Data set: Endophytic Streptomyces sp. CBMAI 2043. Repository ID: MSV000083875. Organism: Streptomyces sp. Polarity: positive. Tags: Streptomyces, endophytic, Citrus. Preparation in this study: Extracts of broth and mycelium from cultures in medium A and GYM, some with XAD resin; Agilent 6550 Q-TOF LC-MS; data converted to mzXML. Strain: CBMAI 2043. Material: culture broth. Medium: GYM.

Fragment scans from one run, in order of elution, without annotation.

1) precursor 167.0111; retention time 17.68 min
20-100%: 92.049; 128.027; 130.023
5-20%: 65.039; 78.998; 84.959; 93.058; 98.985; 111.056
0-5%: 66.022; 71.052; 84.009; 88.982; 100.033; 123.092; 125.048; 127.042; 128.104

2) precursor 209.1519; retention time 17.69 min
20-100%: 55.054; 57.069; 67.054; 69.032; 69.070; 79.054; 81.070; 84.961; 88.953; 93.070; 95.086; 105.071; 107.086; 121.101; 131.086; 149.134; 153.090; 209.155

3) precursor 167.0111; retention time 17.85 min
20-100%: 92.049; 128.026
5-20%: 67.937; 84.960; 86.956; 93.058; 98.985; 129.028; 130.023
0-5%: 57.068; 65.039; 88.980; 94.074; 95.023; 96.959; 98.096; 109.029; 112.056

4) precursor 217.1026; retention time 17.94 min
20-100%: 96.960; 107.942; 120.045; 177.126; 190.160; 205.121; 217.103
5-20%: 71.049; 95.088; 97.028; 106.992; 117.869; 149.062; 150.093; 163.076; 176.074; 177.006; 204.099

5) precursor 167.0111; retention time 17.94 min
20-100%: 92.050; 128.027
5-20%: 65.038; 84.960; 85.052; 93.058; 127.038; 129.027; 130.024
0-5%: 83.083; 98.985; 99.043; 110.096; 111.045; 124.022; 128.069; 130.048; 130.893

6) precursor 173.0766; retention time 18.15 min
20-100%: 72.988; 80.993; 86.059; 88.013; 88.045; 91.054; 131.024; 162.098; 173.080
5-20%: 91.065; 100.075

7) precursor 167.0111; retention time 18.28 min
20-100%: 92.049; 128.026
5-20%: 65.038; 84.959; 93.056; 129.030; 130.023
0-5%: 70.066; 71.069; 92.120; 94.059; 98.985; 109.065; 112.111; 121.062; 123.062; 123.091; 127.038

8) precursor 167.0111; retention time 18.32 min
20-100%: 92.049; 128.026
5-20%: 65.038; 78.998; 84.959; 93.057; 129.029; 130.024
0-5%: 67.053; 79.055; 98.985; 100.969; 109.101; 123.053; 127.041; 128.059; 128.146; 155.072

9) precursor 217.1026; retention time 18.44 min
20-100%: 96.960; 135.081; 217.105
5-20%: 55.934; 96.939; 97.963; 97.993; 105.070; 112.973; 120.045; 124.966; 137.095; 160.076; 161.130; 190.069; 200.071; 201.090; 203.115

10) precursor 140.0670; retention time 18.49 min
20-100%: 56.964; 80.974; 98.984; 100.112
5-20%: 60.986; 61.006; 70.012; 78.997; 79.019; 81.055; 83.058; 88.023; 96.078; 100.989
0-5%: 55.055; 56.056; 62.927; 88.084

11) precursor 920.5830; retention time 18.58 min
20-100%: 920.591
0-5%: 207.030; 700.936; 712.893; 789.996; 821.203; 918.153

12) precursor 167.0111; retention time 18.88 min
20-100%: 92.050; 128.026
5-20%: 65.037; 84.960; 93.057; 98.984; 129.030; 130.024
0-5%: 69.981; 84.043; 88.982; 94.063; 108.960; 126.089; 127.039; 142.077; 151.124
